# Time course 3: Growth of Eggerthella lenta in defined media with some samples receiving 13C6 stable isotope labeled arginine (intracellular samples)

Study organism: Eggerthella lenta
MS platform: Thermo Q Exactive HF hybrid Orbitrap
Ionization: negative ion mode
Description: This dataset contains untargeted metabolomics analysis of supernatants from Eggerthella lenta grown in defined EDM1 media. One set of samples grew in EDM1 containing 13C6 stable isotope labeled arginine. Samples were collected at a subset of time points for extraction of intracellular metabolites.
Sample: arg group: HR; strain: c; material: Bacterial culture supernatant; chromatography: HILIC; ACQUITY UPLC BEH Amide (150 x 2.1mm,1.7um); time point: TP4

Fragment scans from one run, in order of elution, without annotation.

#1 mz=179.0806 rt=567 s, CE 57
m/z | Rel. Int.
:--- | :---
136.099 | 1.000
162.098 | 0.043

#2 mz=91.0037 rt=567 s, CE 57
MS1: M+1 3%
m/z | Rel. Int.
:--- | :---
55.084 | 0.885
56.998 | 0.913
70.884 | 1.000
78.016 | 0.932

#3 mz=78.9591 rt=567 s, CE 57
m/z | Rel. Int.
:--- | :---
62.964 | 0.007
78.959 | 1.000

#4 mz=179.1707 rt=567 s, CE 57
m/z | Rel. Int.
:--- | :---
136.099 | 1.000
162.098 | 0.044

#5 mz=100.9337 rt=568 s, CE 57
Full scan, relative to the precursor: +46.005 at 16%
m/z | Rel. Int.
:--- | :---
52.604 | 1.000

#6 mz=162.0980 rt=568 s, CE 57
m/z | Rel. Int.
:--- | :---
73.436 | 0.067
74.133 | 0.047
82.435 | 0.049
105.548 | 0.049
117.105 | 0.078
119.073 | 0.801
137.251 | 0.055
162.098 | 1.000

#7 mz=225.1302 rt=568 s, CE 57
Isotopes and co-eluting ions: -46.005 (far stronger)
m/z | Rel. Int.
:--- | :---
63.895 | 0.745
96.901 | 0.888
137.956 | 1.000
140.074 | 0.748
210.886 | 0.698

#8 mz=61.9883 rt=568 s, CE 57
m/z | Rel. Int.
:--- | :---
61.988 | 1.000

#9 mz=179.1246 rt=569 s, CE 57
m/z | Rel. Int.
:--- | :---
136.099 | 1.000
162.098 | 0.039
179.125 | 0.116

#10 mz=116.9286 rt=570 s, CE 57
m/z | Rel. Int.
:--- | :---
73.030 | 0.238
99.009 | 0.024
99.926 | 0.698
100.926 | 0.027
116.929 | 1.000

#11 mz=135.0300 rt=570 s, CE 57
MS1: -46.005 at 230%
m/z | Rel. Int.
:--- | :---
75.009 | 1.000
135.030 | 0.358

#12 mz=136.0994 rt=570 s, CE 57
m/z | Rel. Int.
:--- | :---
78.016 | 0.017
119.073 | 0.019
136.099 | 1.000

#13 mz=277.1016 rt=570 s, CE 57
m/z | Rel. Int.
:--- | :---
78.959 | 0.710
96.970 | 1.000
179.125 | 0.022

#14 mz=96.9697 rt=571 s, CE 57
m/z | Rel. Int.
:--- | :---
78.959 | 1.000
96.970 | 0.130

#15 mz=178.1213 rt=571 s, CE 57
m/z | Rel. Int.
:--- | :---
135.096 | 0.112
136.099 | 1.000
162.098 | 0.040

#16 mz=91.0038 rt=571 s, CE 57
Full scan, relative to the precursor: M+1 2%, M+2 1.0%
m/z | Rel. Int.
:--- | :---
59.873 | 0.974
63.237 | 1.000

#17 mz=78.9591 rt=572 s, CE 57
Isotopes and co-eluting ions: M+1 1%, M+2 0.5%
m/z | Rel. Int.
:--- | :---
62.964 | 0.008
63.962 | 0.005
78.959 | 1.000

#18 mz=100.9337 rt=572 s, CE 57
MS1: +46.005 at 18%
m/z | Rel. Int.
:--- | :---
67.015 | 1.000

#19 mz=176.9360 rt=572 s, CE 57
m/z | Rel. Int.
:--- | :---
78.959 | 1.000
135.096 | 0.036
158.925 | 0.149
176.936 | 0.187

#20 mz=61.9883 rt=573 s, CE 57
m/z | Rel. Int.
:--- | :---
61.988 | 1.000

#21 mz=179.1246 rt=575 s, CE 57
m/z | Rel. Int.
:--- | :---
78.959 | 0.031
136.099 | 1.000
162.098 | 0.037
179.125 | 0.118

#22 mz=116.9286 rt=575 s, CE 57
m/z | Rel. Int.
:--- | :---
73.030 | 0.242
99.009 | 0.026
99.926 | 0.691
100.926 | 0.028
116.929 | 1.000

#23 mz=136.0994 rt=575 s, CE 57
m/z | Rel. Int.
:--- | :---
53.594 | 0.012
61.792 | 0.012
75.789 | 0.014
83.977 | 0.011
84.187 | 0.015
103.540 | 0.014
133.224 | 0.013
136.099 | 1.000

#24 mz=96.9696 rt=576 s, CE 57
m/z | Rel. Int.
:--- | :---
78.959 | 1.000
96.970 | 0.135

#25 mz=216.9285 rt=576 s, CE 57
m/z | Rel. Int.
:--- | :---
78.959 | 1.000
96.970 | 0.838
198.918 | 0.134

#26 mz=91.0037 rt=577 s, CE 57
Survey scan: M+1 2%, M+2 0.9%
m/z | Rel. Int.
:--- | :---
68.115 | 1.000
87.960 | 0.972

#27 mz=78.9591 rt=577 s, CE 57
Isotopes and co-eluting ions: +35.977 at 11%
m/z | Rel. Int.
:--- | :---
62.964 | 0.008
78.959 | 1.000

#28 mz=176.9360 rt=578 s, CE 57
m/z | Rel. Int.
:--- | :---
78.959 | 1.000
158.925 | 0.171
176.936 | 0.167

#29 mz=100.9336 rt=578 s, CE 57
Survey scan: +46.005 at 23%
m/z | Rel. Int.
:--- | :---
61.910 | 0.672
100.933 | 1.000

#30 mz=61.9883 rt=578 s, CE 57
m/z | Rel. Int.
:--- | :---
61.988 | 1.000
